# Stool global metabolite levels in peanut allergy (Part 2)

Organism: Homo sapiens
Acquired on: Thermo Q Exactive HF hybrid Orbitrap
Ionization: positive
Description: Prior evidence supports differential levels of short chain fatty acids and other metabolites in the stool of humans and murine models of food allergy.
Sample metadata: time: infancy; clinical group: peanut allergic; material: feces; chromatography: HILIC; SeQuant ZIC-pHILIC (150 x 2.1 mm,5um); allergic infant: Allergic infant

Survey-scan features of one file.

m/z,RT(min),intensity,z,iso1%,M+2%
86.0607,27.61,1.7e5,-,-,-
87.0447,27.61,1.2e5,-,-,-
213.0988,27.66,1.1e5,1,11,-
94.9135,27.68,1.0e5,-,-,-
276.8323,27.71,2.4e5,-,-,-
194.8774,27.73,1.5e5,-,-,-
238.8749,27.73,1.4e5,-,-,-
152.9206,27.73,1.2e5,1,17,-
216.8681,27.77,3.5e5,-,-,-
202.1917,27.77,2.2e5,1,9,-
137.9807,27.77,1.4e5,-,-,-
238.8764,27.77,1.4e5,-,-,-
162.8998,27.79,4.6e5,-,-,-
236.1843,27.79,3.8e5,-,-,-
338.8317,27.79,3.6e5,-,-,-
276.8307,27.79,2.7e5,-,-,-
232.8422,27.79,2.2e5,-,-,-
153.9582,27.79,1.9e5,-,-,-
140.9179,27.79,1.4e5,-,-,-
322.8594,27.79,9.9e4,-,-,-
94.9469,27.81,1.1e5,-,-,-
232.8426,27.85,1.4e5,-,-,-
338.8329,27.87,2.3e5,-,-,-
94.9137,27.87,1.1e5,-,-,-
137.9807,27.93,1.3e5,-,-,-
180.1598,27.93,1.1e5,-,-,-
202.1918,27.99,2.0e5,-,-,-
74.0721,28.10,1.3e5,-,-,-
216.8684,28.10,1.2e5,-,-,-
202.1919,28.23,1.5e5,-,-,-
200.8944,28.23,1.3e5,-,-,-
89.1080,28.23,9.8e4,-,-,-
184.9204,28.32,1.2e5,-,-,-
143.0400,28.37,2.1e5,-,-,-
250.0514,28.43,1.3e5,-,-,-
141.0513,28.45,1.3e5,1,8,12
234.0778,28.45,1.1e5,-,-,-
202.9219,28.65,1.2e5,-,-,-
141.0513,28.85,1.2e5,-,-,-
141.0512,29.15,1.4e5,-,-,-
234.0775,29.17,2.3e5,-,-,-
214.0910,29.19,1.0e5,-,-,-
141.0512,29.46,1.5e5,1,9,-
162.9295,29.48,1.4e5,-,-,-
